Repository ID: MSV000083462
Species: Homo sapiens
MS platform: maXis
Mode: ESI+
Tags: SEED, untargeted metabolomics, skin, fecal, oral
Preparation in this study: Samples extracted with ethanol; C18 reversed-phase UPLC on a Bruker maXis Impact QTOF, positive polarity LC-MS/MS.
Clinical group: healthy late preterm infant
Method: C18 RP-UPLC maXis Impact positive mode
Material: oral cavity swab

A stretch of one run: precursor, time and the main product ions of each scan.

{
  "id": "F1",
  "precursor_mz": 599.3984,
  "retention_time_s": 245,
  "mz": [133.0899, 89.0632, 177.1172, 144.0817, 166.0952, 221.1450, 597.3724, 124.0836, 102.0711, 175.1013, 188.1086, 131.0744, 210.1229, 155.1048, 134.0927, 87.0484, 283.1800, 199.1296, 265.1738, 391.1844, 146.0990],
  "rel": [999, 653, 538, 333, 184, 136, 135, 108, 104, 88, 77, 76, 76, 75, 71, 65, 65, 52, 46, 41, 40]
}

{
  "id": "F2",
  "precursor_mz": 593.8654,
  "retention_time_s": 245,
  "mz": [133.0902, 89.0628, 177.1182, 144.0815, 307.1772, 124.0844, 221.1445, 107.0535, 102.0710, 155.1016, 80.0576, 349.1917, 187.1169, 166.0943, 188.1103, 73.0328, 175.1012, 134.0935, 592.3281, 87.0477, 353.1705, 189.1277, 383.2116, 283.1780, 147.0824, 133.0533, 178.1224, 308.1793],
  "rel": [999, 680, 401, 255, 159, 155, 138, 122, 111, 85, 71, 68, 61, 56, 54, 53, 53, 52, 49, 48, 47, 46, 46, 45, 43, 43, 42, 42]
}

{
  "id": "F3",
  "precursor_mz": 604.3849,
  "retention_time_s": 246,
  "mz": [133.0900, 89.0630, 177.1170, 124.0848, 102.0713, 155.1040, 80.0586, 146.0988, 87.0470, 601.3433, 73.0318, 134.0924, 221.1445, 601.8460, 166.0944, 131.0741, 144.0810],
  "rel": [999, 727, 344, 253, 241, 134, 109, 108, 106, 94, 84, 65, 57, 57, 44, 43, 43]
}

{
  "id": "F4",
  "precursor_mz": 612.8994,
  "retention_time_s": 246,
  "mz": [133.0901, 89.0630, 177.1174, 144.0812, 155.1047, 221.1443, 124.0844, 166.0950, 102.0716, 134.0933, 87.0477, 146.0985, 611.3516, 131.0730, 178.1212, 199.1306, 188.1085, 80.0582],
  "rel": [999, 580, 525, 179, 140, 134, 125, 114, 100, 89, 85, 76, 51, 51, 49, 49, 49, 48]
}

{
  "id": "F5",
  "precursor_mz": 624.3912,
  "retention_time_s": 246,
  "mz": [622.0472, 540.0214, 478.0035, 133.0899],
  "rel": [999, 101, 43, 42]
}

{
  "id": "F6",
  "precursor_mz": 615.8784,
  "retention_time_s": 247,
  "mz": [133.0899, 89.0632, 177.1167, 144.0814, 221.1448, 124.0854, 155.1038, 102.0709, 166.0943, 188.1070, 87.0478, 146.0992, 134.0934, 131.0738, 265.1703, 80.0578, 178.1226, 613.3682],
  "rel": [999, 677, 471, 189, 147, 147, 124, 124, 105, 87, 79, 72, 70, 68, 58, 52, 45, 41]
}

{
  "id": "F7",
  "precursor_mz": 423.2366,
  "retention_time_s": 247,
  "mz": [423.2415, 421.2326, 251.0866, 196.0909, 218.1046, 240.1177, 421.1936, 177.1168, 174.0762, 133.0887, 89.0621, 233.0760, 167.0732, 420.2572, 147.0433, 277.1035, 148.0625, 321.1336, 161.0668, 125.0974, 365.1584, 152.0651, 160.0502, 144.0808, 131.0891, 189.0496, 175.0797, 181.0512],
  "rel": [999, 316, 247, 184, 178, 166, 148, 147, 142, 140, 132, 126, 116, 110, 110, 104, 99, 98, 97, 95, 94, 91, 74, 70, 70, 69, 67, 64]
}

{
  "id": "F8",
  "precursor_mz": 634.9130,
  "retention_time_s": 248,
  "mz": [133.0902, 89.0630, 177.1174, 102.0716, 144.0822, 155.1038, 221.1463, 124.0849, 87.0472, 166.0959, 407.2164, 134.0945, 80.0578, 146.0994, 188.1088, 131.0738, 178.1214, 199.1304, 633.3591],
  "rel": [999, 553, 533, 162, 162, 142, 137, 127, 85, 81, 70, 65, 62, 62, 62, 60, 43, 42, 40]
}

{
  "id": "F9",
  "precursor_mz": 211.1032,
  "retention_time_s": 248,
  "mz": [105.0373, 149.0639, 95.0531, 77.0421, 93.0733, 95.0886, 91.0584, 106.0411],
  "rel": [999, 479, 159, 52, 45, 45, 43, 41]
}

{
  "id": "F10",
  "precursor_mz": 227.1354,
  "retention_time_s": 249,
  "mz": [93.0741, 95.0890, 145.1064, 135.1214, 163.1175, 107.0896, 79.0576, 91.0587, 105.0394, 81.0733, 105.0737, 149.0651, 117.0737, 107.0531, 95.0532, 121.1058, 121.0678, 119.0897, 130.0823, 146.1127, 129.0742, 133.1059, 155.0893, 131.0887, 135.0867, 81.0362, 99.0470, 77.0396],
  "rel": [999, 949, 891, 823, 775, 624, 587, 576, 538, 514, 461, 440, 435, 352, 319, 295, 285, 256, 194, 191, 168, 137, 121, 119, 112, 111, 99, 84]
}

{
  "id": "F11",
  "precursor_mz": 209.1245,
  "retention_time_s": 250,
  "mz": [105.0375, 149.0654, 95.0532, 77.0429, 91.0591],
  "rel": [999, 447, 123, 73, 47]
}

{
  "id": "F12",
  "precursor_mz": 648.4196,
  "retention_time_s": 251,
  "mz": [133.0915, 89.0640, 337.1167, 124.0853, 177.1183, 102.0726, 87.0477, 80.0581, 155.1053, 146.0985, 335.1975, 73.0328, 221.1432, 111.0789, 365.2104, 144.0801, 159.1098, 73.0691, 365.1476, 90.0671, 181.0548, 335.1602, 338.1164, 175.1034, 351.1963, 349.2119, 435.2613, 261.1210],
  "rel": [999, 635, 402, 335, 212, 196, 182, 161, 161, 160, 155, 106, 105, 79, 75, 69, 60, 59, 59, 57, 56, 56, 55, 53, 52, 50, 47, 46]
}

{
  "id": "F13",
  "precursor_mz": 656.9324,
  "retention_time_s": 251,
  "mz": [181.0566, 133.0909, 89.0632, 177.1197, 182.0603, 343.1152, 199.0674, 325.1064, 144.0828, 149.0642, 87.0470, 155.0744, 124.0857, 235.1020],
  "rel": [999, 283, 178, 130, 98, 91, 86, 70, 62, 52, 51, 48, 48, 41]
}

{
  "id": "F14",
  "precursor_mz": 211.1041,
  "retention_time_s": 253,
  "mz": [105.0379, 149.0652, 95.0526, 77.0431, 106.0424, 150.0672],
  "rel": [999, 489, 130, 77, 76, 55]
}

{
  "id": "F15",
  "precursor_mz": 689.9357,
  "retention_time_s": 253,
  "mz": [133.0910, 89.0636, 177.1185, 144.0845, 181.0565, 351.2281, 166.0972, 102.0709, 375.1925, 117.0943, 221.1447, 367.2252, 421.1738, 134.0933, 155.1058, 80.0587, 188.1122, 124.0863, 131.0755, 349.1648, 365.2007, 363.1982, 369.1620, 377.2147, 687.3434, 361.1744, 87.0489, 177.0629],
  "rel": [999, 614, 487, 226, 194, 180, 149, 143, 125, 119, 114, 99, 92, 88, 87, 86, 81, 79, 75, 72, 71, 68, 67, 67, 65, 62, 62, 62]
}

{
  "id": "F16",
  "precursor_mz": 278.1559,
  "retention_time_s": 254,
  "mz": [247.0933, 221.1152, 203.1026, 265.1033, 229.0842, 155.1117, 219.0994, 185.0906, 109.1051, 137.1013, 95.0881, 211.0719, 201.0848, 95.0524, 135.0838, 93.0742, 260.2088, 119.0914, 133.1064, 91.0616, 115.0104, 147.1244, 222.1167, 136.0802, 99.0831, 105.0436, 149.0999, 155.0901],
  "rel": [999, 638, 449, 336, 288, 251, 245, 225, 181, 148, 143, 143, 124, 108, 108, 100, 99, 87, 80, 76, 72, 69, 69, 66, 61, 59, 58, 58]
}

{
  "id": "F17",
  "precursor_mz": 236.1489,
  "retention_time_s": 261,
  "mz": [142.1275, 136.0578, 105.0375, 138.0555, 143.1313, 149.0163, 163.0334, 163.0802, 137.0615],
  "rel": [999, 329, 220, 140, 52, 49, 49, 48, 47]
}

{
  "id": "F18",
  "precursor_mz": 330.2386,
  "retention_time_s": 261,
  "mz": [209.1244, 149.0652, 125.0635, 181.1290, 163.1176, 191.1141, 105.0379, 127.1166, 121.1048, 183.1454, 210.1270, 95.0902, 295.2021, 155.1118, 149.1007, 97.0684, 173.1022, 123.0843, 135.1228, 145.1057, 107.0902, 277.1897],
  "rel": [999, 582, 417, 204, 203, 174, 170, 137, 114, 94, 93, 91, 84, 75, 71, 65, 65, 64, 59, 56, 45, 43]
}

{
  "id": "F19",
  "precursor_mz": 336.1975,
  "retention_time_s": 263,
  "mz": [336.1973, 167.0761, 291.1225, 273.1129, 255.0994, 135.0840, 215.0302, 105.0380, 125.1014, 131.0919, 317.1823, 97.0707, 123.0862, 95.0910, 318.1801, 163.1200, 175.0836, 290.2225, 179.0760, 243.1034, 334.2851, 93.0725, 246.1114, 149.0653, 309.1305, 107.0548, 97.1036, 109.1036],
  "rel": [999, 569, 477, 267, 241, 177, 174, 152, 151, 147, 147, 136, 136, 125, 119, 118, 118, 118, 109, 104, 103, 102, 102, 97, 97, 96, 95, 93]
}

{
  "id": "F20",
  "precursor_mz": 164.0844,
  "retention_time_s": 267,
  "mz": [105.0391, 95.0527, 77.0426, 106.0405],
  "rel": [999, 326, 225, 74]
}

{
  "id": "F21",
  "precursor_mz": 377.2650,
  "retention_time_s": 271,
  "mz": [258.1094, 105.0370, 215.0305, 313.1052, 295.0959, 197.0178, 179.0072, 259.1116, 209.0756, 149.0643, 191.0657],
  "rel": [999, 286, 223, 210, 151, 119, 86, 70, 62, 52, 42]
}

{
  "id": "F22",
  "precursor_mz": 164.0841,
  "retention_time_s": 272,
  "mz": [105.0387, 95.0531, 77.0423, 106.0419],
  "rel": [999, 303, 195, 84]
}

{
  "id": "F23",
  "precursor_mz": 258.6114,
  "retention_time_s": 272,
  "mz": [105.0376, 215.0295, 197.0187, 163.0808, 179.0074, 160.9959, 106.0411, 216.0333, 95.0533, 164.0846, 198.0217, 211.0340, 229.0466],
  "rel": [999, 713, 476, 304, 278, 102, 78, 61, 59, 49, 48, 43, 41]
}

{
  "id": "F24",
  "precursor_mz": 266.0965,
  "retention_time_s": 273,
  "mz": [105.0373, 150.9890, 169.0002, 209.0324, 253.0238, 148.9953, 212.9917, 163.0809, 95.0533, 191.0216, 130.9830, 77.0427, 151.9913, 194.9800, 132.9779, 200.9920, 182.9802, 106.0402, 231.0016, 187.0093, 207.0379, 164.9983, 170.0035, 235.0125, 164.0857],
  "rel": [999, 775, 477, 322, 281, 186, 176, 176, 141, 137, 131, 87, 84, 66, 63, 60, 59, 57, 54, 51, 51, 50, 47, 47, 43]
}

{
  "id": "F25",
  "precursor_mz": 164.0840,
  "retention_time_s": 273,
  "mz": [105.0386, 95.0527, 77.0423, 106.0419],
  "rel": [999, 295, 214, 84]
}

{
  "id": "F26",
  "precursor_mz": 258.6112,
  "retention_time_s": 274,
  "mz": [105.0374, 215.0294, 197.0181, 163.0809, 179.0076, 160.9962, 106.0410, 216.0317, 95.0533, 211.0339, 164.0830, 233.0398, 229.0452],
  "rel": [999, 721, 510, 305, 269, 117, 105, 66, 63, 50, 50, 47, 44]
}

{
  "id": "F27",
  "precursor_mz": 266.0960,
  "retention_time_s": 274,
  "mz": [105.0375, 150.9888, 253.0245, 209.0338, 169.0007, 148.9939, 212.9888, 130.9832, 191.0219, 231.0027, 77.0419, 132.9781, 106.0414, 229.0061, 95.0529, 215.0293, 218.1981, 200.9924, 164.9885, 264.2095, 210.0369, 91.0565, 164.9689, 197.0205, 81.0390, 191.0639, 107.0882, 166.9995],
  "rel": [999, 551, 301, 220, 215, 132, 103, 95, 85, 85, 82, 77, 76, 75, 74, 74, 63, 56, 50, 50, 48, 47, 47, 46, 44, 43, 41, 40]
}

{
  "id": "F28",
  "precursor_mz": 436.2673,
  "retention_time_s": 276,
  "mz": [319.1596, 215.0276, 434.2746, 433.2303, 227.1366, 433.2737, 125.1014, 295.0923, 417.2738, 231.1309, 163.0789, 377.2046, 105.0372, 434.2428, 175.1049, 123.0863, 401.2311, 245.1503, 151.1190, 313.1085, 253.0244, 213.1228, 418.2796, 109.1049, 336.2008, 258.1099, 157.0861, 361.1719],
  "rel": [999, 616, 595, 581, 548, 519, 496, 459, 443, 416, 414, 368, 345, 329, 327, 306, 275, 271, 252, 250, 234, 228, 228, 221, 213, 209, 207, 207]
}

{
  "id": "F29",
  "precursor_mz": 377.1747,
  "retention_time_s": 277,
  "mz": [258.1100, 215.0297, 295.0952, 197.0187, 313.1060, 197.0900, 179.0076, 105.0375, 191.0653, 206.0955, 209.0758, 277.0836, 160.9966, 296.0980, 145.0752, 216.0331, 259.1123, 255.0619],
  "rel": [999, 630, 492, 375, 270, 218, 209, 205, 114, 113, 103, 91, 87, 81, 76, 51, 50, 44]
}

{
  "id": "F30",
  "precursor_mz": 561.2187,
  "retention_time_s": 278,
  "mz": [323.0907, 341.1014, 313.1054, 295.0946, 215.0290, 197.0185, 324.0931, 342.1078, 261.1181, 314.1089, 179.0074, 277.0831, 296.0990, 163.0801, 160.9954, 255.0618],
  "rel": [999, 835, 544, 399, 327, 180, 150, 125, 91, 88, 79, 56, 51, 50, 45, 45]
}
